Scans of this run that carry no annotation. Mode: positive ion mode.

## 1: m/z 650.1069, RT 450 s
BEGIN PEAKS
78.966[10];
127.898[10];
136.062[10];
184.087[10];
211.913[10];
247.874[10];
275.022[10];
295.042[10];
325.197[10];
344.039[10];
346.042[19];
359.772[10];
423.096[19];
425.099[19];
428.053[19];
459.059[39];
588.109[100];
650.116[19]
END PEAKS

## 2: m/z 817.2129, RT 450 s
BEGIN PEAKS
77.111[11];
184.077[100];
196.796[11];
205.105[11];
206.060[23];
267.139[11];
294.169[11];
304.078[11];
321.092[11];
335.336[11];
337.187[11];
338.732[11];
343.773[11];
367.151[11];
408.984[11];
588.105[34];
718.942[23];
799.203[23]
END PEAKS

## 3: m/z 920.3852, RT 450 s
BEGIN PEAKS
184.074[7];
204.098[15];
248.131[37];
256.005[7];
275.092[7];
308.098[7];
366.147[11];
433.201[11];
451.219[100];
542.291[7];
548.339[7];
573.632[7];
577.256[7];
613.286[24];
673.270[34];
729.360[7];
747.443[7];
920.388[43]
END PEAKS

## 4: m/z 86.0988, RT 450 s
BEGIN PEAKS
41.992[33];
42.978[29];
43.904[29];
44.022[29];
45.030[29];
50.933[29];
54.946[29];
55.068[29];
56.052[100];
58.027[29];
60.066[29];
61.987[29];
62.925[29];
65.073[29];
65.906[29];
70.070[29];
71.076[33];
72.080[29]
END PEAKS

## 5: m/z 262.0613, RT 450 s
BEGIN PEAKS
60.083[5];
71.076[5];
86.099[43];
140.948[1];
158.954[7];
166.964[4];
184.975[100];
202.981[7];
244.050[5]
END PEAKS

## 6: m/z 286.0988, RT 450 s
BEGIN PEAKS
60.078[4];
70.068[4];
71.075[5];
86.098[42];
104.111[7];
140.953[4];
158.963[7];
166.070[5];
166.961[5];
176.969[4];
182.992[4];
184.971[100];
202.985[7];
209.008[42];
227.020[9];
244.052[5];
262.064[5];
268.091[4]
END PEAKS

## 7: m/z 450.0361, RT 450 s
BEGIN PEAKS
66.938[4];
86.101[4];
96.879[4];
97.031[22];
104.115[4];
119.015[4];
123.055[4];
129.090[4];
136.065[21];
155.084[4];
198.985[12];
200.940[100];
209.014[8];
216.988[31];
235.009[8];
250.105[48];
296.972[33];
335.990[8]
END PEAKS

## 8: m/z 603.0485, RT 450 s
BEGIN PEAKS
62.041[2];
70.067[2];
97.033[2];
97.135[2];
176.841[2];
184.079[5];
198.981[2];
200.938[10];
206.103[2];
216.997[5];
249.052[5];
296.962[10];
311.197[5];
314.977[5];
329.030[5];
347.046[5];
384.000[5];
427.007[100]
END PEAKS

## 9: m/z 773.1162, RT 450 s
BEGIN PEAKS
57.050[15];
70.068[15];
78.895[15];
85.869[15];
98.113[15];
115.020[15];
136.067[15];
148.092[15];
248.089[30];
250.096[30];
394.185[30];
427.013[60];
508.032[30];
604.042[60];
622.060[76];
638.047[30];
724.741[30];
773.106[100]
END PEAKS

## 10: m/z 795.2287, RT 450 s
BEGIN PEAKS
86.101[3];
117.891[3];
125.002[3];
146.072[3];
161.120[3];
184.079[100];
185.064[2];
186.098[3];
230.112[2];
240.060[2];
247.065[2];
256.846[2];
368.167[3];
450.034[3];
531.613[3];
773.102[3];
773.391[3];
792.427[3]
END PEAKS

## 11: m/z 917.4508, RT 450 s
BEGIN PEAKS
166.882[5];
178.163[5];
184.070[10];
193.962[5];
196.185[5];
221.015[5];
232.240[5];
233.089[5];
239.074[5];
248.097[5];
249.030[5];
261.925[5];
522.370[10];
602.265[10];
752.376[10];
770.404[10];
795.266[10];
917.444[100]
END PEAKS

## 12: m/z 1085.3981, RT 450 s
BEGIN PEAKS
86.099[21];
209.948[11];
211.155[11];
222.975[11];
230.935[11];
274.822[11];
306.750[11];
309.071[11];
337.262[11];
341.715[11];
342.248[100];
343.239[21];
344.245[11];
613.342[32];
912.513[21];
917.176[21];
917.461[21];
1075.599[21]
END PEAKS

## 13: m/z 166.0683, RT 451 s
BEGIN PEAKS
41.018[5];
56.048[9];
58.066[9];
59.075[18];
71.073[29];
74.025[9];
77.041[14];
80.974[9];
83.000[18];
83.999[23];
86.100[100];
93.070[9];
102.015[9];
103.058[30];
112.001[9];
120.081[63];
121.033[18];
123.091[9]
END PEAKS

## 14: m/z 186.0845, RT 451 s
BEGIN PEAKS
45.033[11];
47.038[4];
56.051[4];
60.082[14];
61.085[4];
71.074[28];
73.082[5];
86.099[100];
88.106[12];
98.987[10];
100.991[55];
104.111[6];
106.114[4];
125.005[4];
126.008[12];
127.007[95];
168.074[5];
186.081[6]
END PEAKS

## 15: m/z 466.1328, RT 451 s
BEGIN PEAKS
86.098[19];
127.008[27];
142.031[13];
146.982[16];
162.027[21];
179.054[16];
184.077[27];
198.028[13];
206.060[100];
216.041[32];
231.048[10];
234.047[16];
250.107[10];
257.072[10];
260.104[10];
273.066[13];
319.078[37];
337.081[16]
END PEAKS

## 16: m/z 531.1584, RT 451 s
BEGIN PEAKS
86.098[2];
184.077[100]
END PEAKS

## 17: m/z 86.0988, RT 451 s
BEGIN PEAKS
41.042[9];
42.036[30];
43.043[20];
43.930[9];
44.981[9];
45.943[9];
46.059[9];
48.041[9];
50.029[10];
50.993[9];
51.929[9];
52.923[9];
55.046[9];
56.050[100];
56.910[9];
69.070[20];
70.064[10];
71.076[20]
END PEAKS

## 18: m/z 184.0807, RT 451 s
BEGIN PEAKS
45.035[13];
56.051[2];
58.067[1];
60.083[13];
71.075[29];
80.977[2];
86.099[98];
98.987[57];
104.109[6];
125.005[100];
166.068[3];
184.081[3]
END PEAKS

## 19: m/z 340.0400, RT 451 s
BEGIN PEAKS
45.033[1];
56.050[3];
60.083[9];
71.075[28];
80.978[4];
86.099[98];
98.987[44];
104.108[4];
125.003[100];
166.065[3];
184.076[4];
185.082[2];
262.954[5]
END PEAKS

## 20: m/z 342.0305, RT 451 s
BEGIN PEAKS
69.032[4];
70.064[4];
71.081[4];
86.100[23];
97.030[74];
104.111[15];
113.037[4];
116.074[4];
162.952[7];
184.079[5];
184.973[28];
222.975[4];
238.929[4];
244.046[100];
253.112[4];
264.955[9];
282.047[7];
324.020[10]
END PEAKS

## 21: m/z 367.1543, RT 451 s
BEGIN PEAKS
60.082[1];
86.099[5];
104.109[16];
125.003[2];
184.079[100]
END PEAKS

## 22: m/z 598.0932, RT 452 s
BEGIN PEAKS
97.031[100];
177.002[2];
184.079[5];
209.063[2];
227.075[4];
274.983[10];
292.992[7];
307.046[9];
405.026[64]
END PEAKS

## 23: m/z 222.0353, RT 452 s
BEGIN PEAKS
54.986[11];
86.104[11];
87.048[22];
98.982[100];
118.924[22];
144.090[9];
145.850[9];
147.034[9];
148.962[22];
149.826[9];
150.110[9];
151.138[9];
152.932[9];
155.867[9];
158.049[11];
158.956[9];
162.092[9];
162.945[9]
END PEAKS

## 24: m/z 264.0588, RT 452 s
BEGIN PEAKS
41.964[2];
60.081[4];
70.067[4];
71.076[6];
72.051[2];
80.984[2];
86.100[49];
87.106[2];
88.110[6];
98.976[4];
160.958[11];
168.966[6];
184.977[6];
185.970[6];
186.972[100];
200.136[4];
204.979[14];
246.061[6]
END PEAKS

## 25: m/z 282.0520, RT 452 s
BEGIN PEAKS
57.038[5];
60.086[5];
74.068[5];
82.054[5];
86.098[24];
87.042[5];
88.106[5];
97.015[5];
98.063[5];
98.979[5];
101.109[5];
102.055[5];
104.114[15];
118.926[5];
125.003[15];
162.952[58];
184.079[100];
186.970[10]
END PEAKS

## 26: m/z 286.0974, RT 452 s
BEGIN PEAKS
55.028[4];
56.049[4];
60.081[11];
70.066[4];
71.074[7];
86.098[74];
104.108[19];
105.044[4];
119.029[4];
158.956[7];
162.952[7];
166.964[11];
182.990[7];
184.973[21];
206.131[7];
209.010[100];
227.022[14];
268.084[11]
END PEAKS

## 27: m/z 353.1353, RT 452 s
BEGIN PEAKS
60.085[3];
86.098[10];
97.027[3];
98.987[5];
108.065[3];
125.002[10];
136.064[3];
141.061[3];
152.052[3];
162.129[3];
184.079[100];
200.224[3];
209.004[8];
222.021[3];
285.860[3];
286.100[3];
289.923[3];
306.982[3]
END PEAKS

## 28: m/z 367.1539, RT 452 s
BEGIN PEAKS
60.083[1];
86.099[5];
104.111[15];
125.005[3];
184.079[100]
END PEAKS

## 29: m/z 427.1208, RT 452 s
BEGIN PEAKS
86.100[11];
104.111[20];
125.003[5];
130.053[2];
177.038[3];
184.079[100];
195.036[2];
200.946[4];
244.052[55];
249.057[3];
296.952[2];
298.067[5];
329.030[2];
347.049[3];
350.043[11];
368.045[10];
409.104[5];
427.121[4]
END PEAKS

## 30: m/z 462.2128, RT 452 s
BEGIN PEAKS
73.049[50];
147.069[17];
152.060[34];
184.081[84];
193.203[17];
197.133[17];
214.137[17];
219.051[17];
231.042[17];
232.146[34];
244.048[84];
273.128[17];
288.076[17];
301.164[17];
341.030[84];
347.188[67];
429.118[34];
462.208[100]
END PEAKS

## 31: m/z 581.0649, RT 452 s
BEGIN PEAKS
97.030[100];
98.990[2];
101.072[2];
112.129[2];
113.045[2];
124.075[2];
150.877[2];
167.080[2];
177.017[2];
178.952[2];
209.055[4];
227.075[11];
253.929[2];
274.983[6];
292.989[8];
307.046[6];
325.071[4];
405.018[8]
END PEAKS

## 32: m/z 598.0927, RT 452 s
BEGIN PEAKS
97.031[100];
113.036[1];
176.998[1];
209.061[1];
227.073[4];
274.983[10];
292.994[8];
307.046[9];
405.026[71]
END PEAKS

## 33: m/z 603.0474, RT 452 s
BEGIN PEAKS
97.031[15];
200.936[3];
227.073[2];
249.055[2];
274.983[2];
292.987[2];
296.965[3];
307.041[2];
314.974[2];
329.028[4];
347.038[3];
405.029[18];
427.010[100]
END PEAKS

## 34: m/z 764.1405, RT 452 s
BEGIN PEAKS
86.099[1];
125.005[2];
184.079[100];
427.010[7]
END PEAKS

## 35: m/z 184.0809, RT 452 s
BEGIN PEAKS
45.036[13];
56.052[2];
58.068[1];
60.084[13];
71.076[33];
80.977[3];
86.100[94];
98.989[62];
104.112[6];
125.005[100];
166.072[4];
184.081[4]
END PEAKS

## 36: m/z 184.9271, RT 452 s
BEGIN PEAKS
45.034[9];
46.039[5];
56.050[2];
57.053[3];
60.083[12];
61.086[7];
71.075[16];
72.078[18];
80.976[4];
86.100[39];
87.102[91];
98.987[70];
104.112[2];
105.113[6];
125.005[100];
126.006[33];
166.068[2];
167.070[4]
END PEAKS

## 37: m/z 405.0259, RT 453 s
BEGIN PEAKS
41.039[2];
69.035[2];
72.078[1];
87.101[8];
97.031[100];
98.990[4];
113.037[3];
125.003[4];
126.006[3];
178.954[2];
227.075[1]
END PEAKS

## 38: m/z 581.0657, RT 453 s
BEGIN PEAKS
42.016[1];
69.041[1];
97.030[100];
113.042[2];
166.050[1];
167.048[1];
177.002[2];
178.027[1];
178.948[1];
184.081[1];
209.061[2];
213.020[1];
227.075[7];
274.985[3];
289.045[1];
292.994[3];
307.044[4];
405.027[4]
END PEAKS

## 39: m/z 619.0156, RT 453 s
BEGIN PEAKS
54.056[3];
97.033[7];
137.132[1];
216.908[4];
250.977[3];
265.026[1];
292.980[1];
299.905[1];
312.928[11];
328.949[3];
330.955[4];
344.992[4];
363.013[4];
374.939[3];
399.977[4];
442.979[100];
460.982[6];
600.993[3]
END PEAKS

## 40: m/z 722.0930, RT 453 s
BEGIN PEAKS
44.052[2];
97.033[2];
142.029[100];
222.004[2];
307.041[2];
318.067[11];
405.029[6];
442.984[4];
546.052[48];
722.088[2]
END PEAKS

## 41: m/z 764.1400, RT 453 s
BEGIN PEAKS
86.098[2];
184.081[100]
END PEAKS

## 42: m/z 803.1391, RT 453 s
BEGIN PEAKS
56.052[2];
88.025[4];
125.005[2];
134.032[8];
151.927[2];
184.079[72];
185.086[4];
223.084[100];
324.134[2];
360.135[2];
399.117[2];
404.993[2];
441.229[2];
447.308[2];
547.100[6];
626.059[4];
627.055[8];
803.130[10]
END PEAKS

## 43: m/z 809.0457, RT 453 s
BEGIN PEAKS
69.033[2];
97.031[33];
184.081[2];
209.061[1];
223.082[2];
227.080[7];
274.985[6];
292.987[9];
307.039[11];
325.058[2];
354.956[1];
372.961[2];
387.006[1];
405.027[100];
484.992[30];
501.052[5];
679.008[2];
711.062[2]
END PEAKS

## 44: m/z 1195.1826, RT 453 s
BEGIN PEAKS
97.037[3];
157.883[3];
325.058[3];
405.018[18];
485.007[5];
581.079[5];
598.099[5];
614.153[3];
615.185[5];
649.114[5];
729.076[32];
809.047[100];
810.039[3];
887.077[3];
905.121[34];
985.092[85];
1161.140[46];
1178.154[10]
END PEAKS

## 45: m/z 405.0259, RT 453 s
BEGIN PEAKS
69.034[2];
97.031[100];
113.039[4];
227.077[3]
END PEAKS

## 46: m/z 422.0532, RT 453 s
BEGIN PEAKS
97.031[100];
113.037[2];
227.075[2]
END PEAKS

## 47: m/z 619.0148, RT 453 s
BEGIN PEAKS
97.031[100];
113.037[1];
177.004[1];
178.958[1];
227.075[2];
274.980[1];
307.041[1];
312.938[3];
328.936[2];
363.013[2];
399.963[1];
442.984[33];
460.991[2];
619.015[2]
END PEAKS

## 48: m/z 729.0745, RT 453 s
BEGIN PEAKS
97.033[73];
148.058[15];
149.069[15];
184.083[15];
194.983[15];
201.106[15];
213.022[29];
231.119[15];
239.253[15];
274.980[44];
292.987[29];
307.051[29];
312.227[15];
312.828[15];
325.056[44];
363.008[15];
405.035[73];
442.984[100]
END PEAKS

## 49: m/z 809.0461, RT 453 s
BEGIN PEAKS
69.036[2];
97.033[24];
176.999[2];
185.955[1];
186.058[1];
227.071[3];
274.985[8];
292.994[7];
307.046[12];
325.053[2];
354.956[2];
372.961[3];
403.080[2];
405.027[100];
484.985[18];
501.056[4];
711.073[2];
809.047[15]
END PEAKS

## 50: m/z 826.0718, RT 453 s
BEGIN PEAKS
97.033[10];
227.073[3];
274.980[3];
292.999[4];
307.046[5];
325.056[2];
371.007[2];
405.027[64];
422.059[2];
483.041[2];
484.995[27];
490.769[2];
501.059[3];
507.728[2];
509.728[2];
697.000[3];
711.080[3];
809.043[100]
END PEAKS

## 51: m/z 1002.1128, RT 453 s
BEGIN PEAKS
171.999[1];
218.760[1];
220.919[1];
227.080[1];
231.784[1];
236.100[1];
292.992[1];
296.002[1];
303.797[3];
405.029[22];
422.062[3];
432.418[3];
484.989[7];
581.055[4];
729.057[17];
809.043[100];
959.536[3];
985.088[7]
END PEAKS

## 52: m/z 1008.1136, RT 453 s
BEGIN PEAKS
47.008[2];
112.134[2];
136.062[2];
184.085[2];
218.060[2];
285.333[2];
348.092[2];
368.097[2];
391.990[2];
405.032[3];
426.253[2];
428.057[100];
603.042[3];
604.102[8];
752.080[9];
809.031[9];
832.078[15];
932.005[3]
END PEAKS

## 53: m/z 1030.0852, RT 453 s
BEGIN PEAKS
69.934[14];
86.929[14];
96.904[14];
151.818[14];
184.081[14];
193.793[14];
200.783[14];
237.757[14];
237.924[14];
283.917[14];
290.927[14];
292.136[14];
381.329[28];
428.062[100];
450.040[57];
603.059[28];
774.080[71];
854.055[57]
END PEAKS

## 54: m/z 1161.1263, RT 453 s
BEGIN PEAKS
43.033[8];
93.946[8];
182.198[8];
216.124[17];
245.228[8];
355.186[8];
403.975[8];
405.046[17];
449.239[8];
450.037[8];
485.010[8];
492.333[8];
494.143[8];
518.184[8];
729.065[33];
809.047[100];
822.288[17];
985.110[25]
END PEAKS

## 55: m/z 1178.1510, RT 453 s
BEGIN PEAKS
72.982[2];
213.028[2];
218.143[2];
226.851[2];
234.079[2];
263.030[4];
405.027[9];
484.992[4];
581.062[6];
598.089[4];
649.103[4];
729.084[27];
809.047[100];
905.112[9];
985.083[23];
1062.059[4];
1161.140[7];
1161.580[4]
END PEAKS

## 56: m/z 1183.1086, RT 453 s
BEGIN PEAKS
220.867[5];
224.101[9];
232.017[5];
427.011[18];
603.055[96];
671.073[14];
729.092[18];
751.048[38];
779.077[14];
809.027[32];
831.008[37];
905.108[14];
927.103[60];
985.119[9];
1007.070[100];
1008.069[9];
1179.544[9];
1183.119[83]
END PEAKS

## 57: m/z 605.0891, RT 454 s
BEGIN PEAKS
64.981[4];
167.014[4];
184.080[6];
200.941[6];
202.950[4];
245.086[4];
262.115[4];
296.970[6];
314.975[6];
316.978[6];
329.028[8];
331.045[8];
361.195[6];
427.008[74];
428.013[37];
429.008[100];
561.300[6];
596.826[6]
END PEAKS

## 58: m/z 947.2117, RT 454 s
BEGIN PEAKS
104.110[4];
184.078[4];
366.019[1];
367.157[100];
947.204[9]
END PEAKS

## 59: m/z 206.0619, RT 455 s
BEGIN PEAKS
56.050[5];
70.068[3];
71.075[40];
71.920[3];
79.928[3];
83.000[5];
86.098[100];
104.115[5];
129.082[3];
131.038[3];
133.043[2];
133.839[2];
136.097[2];
146.990[13];
160.164[3];
177.055[3];
190.086[3];
197.876[3]
END PEAKS

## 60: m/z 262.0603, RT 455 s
BEGIN PEAKS
60.082[5];
71.076[4];
86.099[34];
158.955[7];
166.963[4];
184.973[100];
202.984[6];
244.053[3];
262.058[3]
END PEAKS

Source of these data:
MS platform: ABI Sciex 6600 TripleTOF
Run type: pooled QC
Run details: material: Breast cancer cells; chromatography: Reversed phase; ACQUITY UPLC BEH Amide (100 x 2.1mm,1.7um); treatment: quality control; sample source: MCF-7 cell
Dataset: Untargeted metabolomic profile in control and YEATS4 knockdown MCF-7 cells
